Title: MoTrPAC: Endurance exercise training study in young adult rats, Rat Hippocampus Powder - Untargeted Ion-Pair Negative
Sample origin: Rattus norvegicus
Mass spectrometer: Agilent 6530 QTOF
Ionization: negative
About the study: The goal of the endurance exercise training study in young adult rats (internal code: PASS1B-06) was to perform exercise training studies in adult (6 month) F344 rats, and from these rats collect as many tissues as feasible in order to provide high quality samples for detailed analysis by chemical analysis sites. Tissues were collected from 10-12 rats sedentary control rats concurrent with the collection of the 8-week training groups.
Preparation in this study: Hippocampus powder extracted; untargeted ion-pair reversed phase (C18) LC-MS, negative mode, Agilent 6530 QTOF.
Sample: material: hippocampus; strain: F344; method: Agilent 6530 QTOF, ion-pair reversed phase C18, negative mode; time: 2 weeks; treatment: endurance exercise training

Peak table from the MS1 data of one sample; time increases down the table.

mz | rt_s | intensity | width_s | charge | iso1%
938.028 | 423 | 1.4e3 | 7 | - | -
624.913 | 423 | 1.3e3 | 7 | - | -
752.857 | 423 | 1.1e3 | 5 | - | -
826.028 | 423 | 1.1e3 | 4 | - | -
506.890 | 423 | 1.0e3 | 8 | - | -
925.957 | 423 | 8.6e2 | 6 | - | -
602.934 | 423 | 8.6e2 | 7 | - | -
957.971 | 424 | 8.7e2 | 19 | - | -
496.961 | 425 | 1.3e3 | 9 | - | -
608.958 | 425 | 1.1e3 | 9 | - | -
341.006 | 426 | 1.6e3 | 12 | - | -
1037.931 | 426 | 1.3e3 | 30 | - | -
110.986 | 427 | 2.9e3 | 20 | - | -
362.986 | 427 | 1.4e3 | 8 | - | -
672.261 | 427 | 1.3e3 | 8 | - | -
481.009 | 427 | 9.1e2 | 5 | - | -
347.104 | 428 | 2.7e3 | 7 | 1 | 24
78.960 | 428 | 2.5e3 | 16 | - | -
991.167 | 428 | 2.1e3 | 5 | - | -
1028.029 | 428 | 1.4e3 | 7 | - | -
222.978 | 428 | 1.2e3 | 15 | - | -
1089.139 | 428 | 1.1e3 | 14 | - | -
1108.122 | 428 | 1.0e3 | 12 | - | -
928.118 | 428 | 9.6e2 | 6 | - | -
1064.028 | 428 | 9.6e2 | 5 | - | -
1010.211 | 429 | 3.9e3 | 5 | 1 | 54
914.102 | 429 | 3.0e3 | 10 | 1 | 52
328.937 | 429 | 2.6e3 | 18 | - | -
930.058 | 429 | 2.4e3 | 6 | - | -
96.971 | 429 | 2.3e3 | 13 | - | -
908.072 | 429 | 2.2e3 | 6 | - | -
459.032 | 429 | 2.1e3 | 6 | - | -
916.035 | 429 | 1.6e3 | 10 | - | -
886.107 | 429 | 9.9e2 | 5 | - | -
1042.046 | 429 | 8.7e2 | 6 | - | -
906.136 | 430 | 3.2e3 | 7 | 1 | 34
652.046 | 430 | 2.6e3 | 7 | - | -
894.049 | 430 | 2.5e3 | 10 | 1 | 37
832.099 | 430 | 2.4e3 | 8 | 1 | 33
864.123 | 430 | 1.6e3 | 10 | - | -
812.045 | 430 | 1.6e3 | 7 | - | -
578.028 | 430 | 1.4e3 | 10 | - | -
798.024 | 430 | 9.6e2 | 14 | - | -
655.992 | 430 | 8.8e2 | 11 | - | -
468.129 | 431 | 2.7e3 | 10 | 1 | 35
603.048 | 431 | 1.1e3 | 13 | - | -
319.044 | 431 | 8.9e2 | 12 | - | -
1139.116 | 431 | 8.8e2 | 11 | - | -
1012.632 | 432 | 2.3e3 | 8 | 2 | 89
746.109 | 432 | 2.1e3 | 11 | - | -
1086.138 | 432 | 1.4e3 | 13 | 1 | 42
856.100 | 432 | 1.3e3 | 10 | - | -
809.154 | 432 | 1.2e3 | 11 | - | -
663.605 | 432 | 1.1e3 | 5 | - | -
1131.236 | 432 | 9.9e2 | 8 | - | -
951.604 | 432 | 9.8e2 | 7 | - | -
924.058 | 432 | 9.3e2 | 10 | - | -
943.620 | 432 | 9.3e2 | 6 | - | -
300.049 | 432 | 9.2e2 | 6 | - | -
698.079 | 433 | 3.5e3 | 11 | 1 | 35
638.025 | 433 | 3.3e3 | 9 | 1 | 25
601.078 | 433 | 2.1e3 | 8 | 2 | 71
612.070 | 433 | 1.8e3 | 11 | - | -
954.617 | 433 | 1.8e3 | 8 | 2 | 74
178.885 | 433 | 1.7e3 | 30 | - | -
730.088 | 433 | 1.2e3 | 9 | - | -
721.059 | 433 | 1.2e3 | 12 | - | -
880.031 | 433 | 1.1e3 | 17 | - | -
962.600 | 433 | 9.1e2 | 8 | - | -
576.030 | 434 | 3.9e3 | 8 | - | -
1015.638 | 434 | 2.7e3 | 9 | 2 | 80
982.151 | 434 | 2.4e3 | 9 | 1 | 47
1064.626 | 434 | 1.9e3 | 7 | 2 | 71
820.089 | 434 | 1.9e3 | 13 | 1 | 39
722.055 | 434 | 1.5e3 | 10 | - | -
408.012 | 434 | 1.3e3 | 11 | - | -
696.009 | 434 | 9.3e2 | 10 | - | -
1082.624 | 434 | 9.2e2 | 5 | - | -
1072.622 | 434 | 9.0e2 | 8 | - | -
747.081 | 435 | 4.0e3 | 12 | 1 | 34
802.027 | 435 | 1.6e3 | 8 | - | -
686.088 | 435 | 1.4e3 | 11 | - | -
902.092 | 435 | 1.3e3 | 13 | - | -
766.085 | 435 | 1.2e3 | 11 | - | -
804.043 | 435 | 1.2e3 | 16 | - | -
831.133 | 435 | 9.4e2 | 10 | - | -
674.335 | 435 | 8.6e2 | 9 | - | -
720.053 | 436 | 3.7e3 | 11 | - | -
508.108 | 436 | 2.4e3 | 6 | - | -
726.041 | 436 | 1.8e3 | 9 | 1 | 30
117.929 | 436 | 8.7e2 | 17 | - | -
842.074 | 436 | 8.6e2 | 9 | - | -
953.140 | 436 | 8.5e2 | 7 | - | -
1108.108 | 437 | 1.1e3 | 7 | - | -
217.003 | 437 | 1.1e3 | 15 | - | -
800.023 | 437 | 9.0e2 | 15 | - | -
1105.106 | 438 | 2.8e3 | 7 | 1 | 27
61.989 | 438 | 2.5e3 | 35 | - | -
1029.113 | 438 | 2.2e3 | 8 | - | -
1127.092 | 438 | 1.6e3 | 6 | - | -
1042.082 | 438 | 1.4e3 | 7 | - | -
1141.104 | 438 | 1.1e3 | 10 | - | -
1078.089 | 438 | 9.9e2 | 5 | - | -
1064.075 | 439 | 2.0e3 | 8 | - | -
983.999 | 439 | 1.6e3 | 15 | - | -
404.048 | 439 | 1.3e3 | 11 | - | -
960.077 | 439 | 1.2e3 | 6 | - | -
407.022 | 439 | 1.0e3 | 9 | - | -
629.128 | 439 | 8.9e2 | 11 | - | -
519.052 | 440 | 3.4e3 | 7 | 1 | 26
604.055 | 440 | 2.7e3 | 8 | 1 | 29
966.095 | 440 | 2.1e3 | 7 | - | -
1023.100 | 440 | 1.9e3 | 9 | 1 | 56
566.105 | 440 | 1.7e3 | 7 | - | -
358.948 | 440 | 1.6e3 | 8 | - | -
502.017 | 440 | 1.3e3 | 10 | - | -
422.996 | 441 | 1.7e3 | 7 | - | -
426.030 | 441 | 1.5e3 | 11 | - | -
1030.115 | 441 | 1.1e3 | 8 | - | -
949.085 | 441 | 9.7e2 | 5 | - | -
508.032 | 442 | 1.3e3 | 11 | - | -
982.027 | 442 | 1.2e3 | 8 | - | -
1040.041 | 442 | 9.4e2 | 15 | - | -
173.010 | 442 | 8.7e2 | 14 | - | -
587.000 | 443 | 1.2e3 | 12 | - | -
527.011 | 443 | 1.1e3 | 8 | - | -
498.984 | 444 | 1.1e3 | 9 | - | -
602.995 | 445 | 9.0e2 | 10 | - | -
580.985 | 446 | 9.4e2 | 6 | - | -
171.986 | 446 | 8.7e2 | 5 | - | -
78.960 | 446 | 8.7e2 | 11 | - | -
572.988 | 447 | 1.3e3 | 20 | - | -
552.062 | 448 | 1.8e3 | 8 | - | -
574.044 | 448 | 1.3e3 | 5 | - | -
229.012 | 449 | 2.9e3 | 13 | - | -
459.030 | 449 | 1.6e3 | 9 | - | -
187.982 | 449 | 1.4e3 | 13 | - | -
600.972 | 449 | 1.4e3 | 13 | - | -
914.101 | 449 | 9.7e2 | 8 | - | -
637.007 | 449 | 9.3e2 | 7 | - | -
892.122 | 449 | 9.1e2 | 7 | - | -
985.004 | 449 | 9.0e2 | 7 | - | -
481.004 | 450 | 3.1e3 | 9 | - | -
1024.007 | 450 | 2.0e3 | 6 | 1 | 48
103.004 | 451 | 2.3e3 | 9 | - | -
550.110 | 451 | 1.3e3 | 7 | - | -
502.988 | 451 | 9.5e2 | 8 | - | -
591.000 | 451 | 9.3e2 | 10 | - | -
548.989 | 451 | 8.9e2 | 10 | - | -
350.109 | 452 | 1.7e3 | 8 | - | -
572.090 | 452 | 1.2e3 | 5 | - | -
733.003 | 452 | 1.2e3 | 8 | - | -
524.980 | 452 | 1.1e3 | 14 | - | -
763.013 | 452 | 9.4e2 | 13 | - | -
424.999 | 452 | 9.1e2 | 6 | - | -
580.126 | 453 | 1.5e3 | 6 | - | -
497.001 | 453 | 1.2e3 | 19 | - | -
87.010 | 453 | 1.1e3 | 9 | - | -
652.970 | 453 | 1.0e3 | 5 | - | -
474.963 | 453 | 8.6e2 | 12 | - | -
355.004 | 453 | 8.6e2 | 6 | - | -
507.000 | 453 | 8.5e2 | 14 | - | -
214.182 | 454 | 1.3e3 | 23 | - | -
578.993 | 455 | 9.9e2 | 14 | - | -
116.929 | 456 | 2.8e3 | 35 | - | -
463.011 | 456 | 2.0e3 | 12 | - | -
630.986 | 456 | 1.1e3 | 11 | - | -
221.030 | 457 | 2.1e3 | 5 | - | -
422.997 | 457 | 1.8e3 | 8 | - | -
511.020 | 457 | 1.8e3 | 19 | - | -
374.994 | 457 | 9.7e2 | 9 | - | -
398.980 | 457 | 8.8e2 | 5 | - | -
130.945 | 458 | 3.7e3 | 16 | - | -
456.996 | 458 | 1.4e3 | 8 | - | -
654.992 | 458 | 1.3e3 | 15 | - | -
503.040 | 458 | 1.1e3 | 10 | - | -
490.992 | 459 | 1.1e3 | 10 | - | -
469.027 | 459 | 9.1e2 | 22 | - | -
505.000 | 460 | 1.8e3 | 14 | 1 | 27
660.108 | 461 | 1.5e3 | 6 | - | -
381.009 | 461 | 1.2e3 | 14 | - | -
454.173 | 461 | 1.2e3 | 10 | - | -
480.983 | 461 | 1.1e3 | 6 | - | -
296.185 | 461 | 1.1e3 | 6 | - | -
141.017 | 461 | 9.7e2 | 19 | - | -
378.098 | 462 | 3.3e3 | 7 | 1 | 32
438.994 | 462 | 2.2e3 | 8 | - | -
520.995 | 462 | 2.1e3 | 8 | - | -
482.082 | 462 | 1.8e3 | 5 | - | -
400.080 | 462 | 1.4e3 | 6 | - | -
982.015 | 462 | 1.4e3 | 29 | - | -
587.002 | 462 | 1.3e3 | 11 | - | -
682.092 | 462 | 1.2e3 | 7 | - | -
617.015 | 462 | 1.0e3 | 14 | - | -
346.295 | 462 | 1.0e3 | 33 | - | -
638.127 | 463 | 3.1e3 | 7 | 1 | 41
325.015 | 463 | 2.4e3 | 7 | - | -
363.006 | 463 | 2.0e3 | 7 | - | -
489.039 | 463 | 1.7e3 | 24 | - | -
563.013 | 463 | 1.7e3 | 7 | - | -
